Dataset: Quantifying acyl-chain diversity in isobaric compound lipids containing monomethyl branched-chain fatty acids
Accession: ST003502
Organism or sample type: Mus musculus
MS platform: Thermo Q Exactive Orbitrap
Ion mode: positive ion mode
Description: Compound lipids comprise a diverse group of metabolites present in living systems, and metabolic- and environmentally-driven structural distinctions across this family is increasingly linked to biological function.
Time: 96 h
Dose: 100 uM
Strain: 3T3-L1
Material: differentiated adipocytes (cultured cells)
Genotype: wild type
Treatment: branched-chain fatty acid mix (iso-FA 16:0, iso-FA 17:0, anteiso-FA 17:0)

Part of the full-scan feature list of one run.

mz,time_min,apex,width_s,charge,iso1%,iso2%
904.830,16.51,4.0e5,1,1,65,-
825.693,16.51,3.9e5,2,1,60,-
810.752,16.51,3.7e5,1,1,56,-
827.708,16.51,3.7e5,2,1,54,-
853.725,16.51,3.7e5,2,1,61,-
890.815,16.51,3.5e5,1,1,58,-
844.737,16.51,3.5e5,1,-,-,-
832.737,16.51,3.3e5,3,-,-,-
766.690,16.51,3.1e5,1,1,51,-
860.768,16.51,3.1e5,1,1,72,-
892.829,16.51,2.5e5,2,-,-,-
900.799,16.51,2.4e5,1,-,-,-
870.753,16.51,2.3e5,1,1,81,-
883.844,16.51,2.3e5,1,1,73,-
855.741,16.51,2.3e5,2,1,63,-
790.690,16.51,2.2e5,3,-,-,-
776.231,16.52,7.8e5,6,-,-,-
850.783,16.56,1.6e6,2,1,50,25
846.753,16.56,9.8e5,2,1,55,-
876.800,16.56,8.2e5,2,1,64,-
794.722,16.56,7.2e5,2,1,58,-
874.784,16.56,6.5e5,2,1,58,-
818.722,16.56,6.4e5,2,-,-,-
836.768,16.56,4.4e5,2,1,62,-
829.797,16.56,4.4e5,2,-,-,-
792.707,16.56,4.3e5,2,1,48,-
834.753,16.56,3.6e5,3,-,-,-
857.828,16.56,3.0e5,2,-,-,-
862.784,16.56,3.0e5,2,-,-,-
855.812,16.56,3.0e5,3,-,-,-
827.781,16.56,2.6e5,3,-,-,-
864.800,16.56,2.2e5,2,-,-,-
820.738,16.62,1.2e6,2,1,54,-
794.722,16.62,3.8e5,2,-,-,-
792.706,16.62,2.6e5,2,-,-,-
819.726,16.62,2.4e5,2,-,-,-
846.753,16.62,5.5e5,2,-,-,-
794.722,16.70,1.6e6,2,1,56,-
818.722,16.70,1.5e6,2,1,60,-
874.784,16.70,1.2e6,2,1,70,-
836.769,16.70,1.0e6,2,1,56,-
829.797,16.70,1.0e6,2,1,64,-
792.707,16.70,9.2e5,2,1,51,-
796.737,16.70,8.5e5,2,1,47,-
834.753,16.70,8.2e5,2,1,62,-
827.781,16.70,6.8e5,3,1,54,-
857.828,16.70,6.7e5,2,1,54,-
862.785,16.70,6.2e5,2,1,63,-
855.812,16.70,5.9e5,2,1,61,-
808.738,16.70,5.4e5,2,1,54,-
864.799,16.70,4.8e5,2,1,53,-
902.815,16.70,3.8e5,2,1,73,-
872.769,16.70,3.5e5,3,1,54,-
904.831,16.70,3.4e5,2,1,74,-
827.709,16.70,3.1e5,2,1,53,-
806.722,16.70,2.9e5,2,-,-,-
890.816,16.70,2.8e5,2,1,53,-
853.724,16.70,2.8e5,3,1,60,-
825.694,16.70,2.8e5,3,-,-,-
810.752,16.70,2.6e5,3,-,-,-
844.738,16.70,2.6e5,3,1,58,-
549.487,16.70,2.6e5,2,-,-,-
896.768,16.70,2.5e5,3,-,-,-
894.753,16.70,2.4e5,3,-,-,-
883.844,16.70,2.3e5,3,-,-,-
766.691,16.70,2.2e5,3,1,69,-
870.753,16.70,2.1e5,3,-,-,-
832.738,16.70,2.1e5,3,-,-,-
451.360,16.71,1.1e6,248,-,-,-
822.753,16.80,1.6e6,1,1,57,-
848.769,16.80,1.3e6,1,1,54,-
820.738,16.80,1.3e6,1,1,59,-
850.784,16.80,1.1e6,1,1,56,-
876.800,16.80,5.7e5,1,1,65,-
846.753,16.80,5.3e5,1,1,63,-
794.722,16.80,4.4e5,1,1,47,-
874.786,16.80,4.2e5,1,-,-,-
818.722,16.80,3.8e5,1,1,71,-
878.814,16.80,3.5e5,1,-,-,-
836.769,16.80,3.3e5,1,-,-,-
829.796,16.80,2.9e5,1,-,-,-
857.828,16.80,2.4e5,1,-,-,-
848.769,16.82,1.1e6,2,-,-,-
824.767,16.82,5.3e5,1,1,48,-
846.753,16.82,4.6e5,2,-,-,-
794.722,16.82,3.4e5,2,-,-,-
836.769,16.82,2.5e5,1,-,-,-
822.753,16.82,1.2e6,1,1,50,-
820.738,16.82,9.9e5,2,1,58,-
851.788,16.82,4.9e5,2,1,56,-
874.785,16.82,3.0e5,2,-,-,-
848.769,16.91,1.8e6,2,1,55,-
820.738,16.91,1.7e6,2,1,54,-
850.784,16.91,1.5e6,2,1,56,25
846.754,16.91,8.6e5,2,1,57,-
876.800,16.91,8.0e5,2,1,54,-
794.722,16.91,4.7e5,2,1,68,-
874.785,16.91,4.6e5,2,1,69,-
878.814,16.91,4.6e5,2,1,50,-
818.722,16.91,4.5e5,2,1,58,-
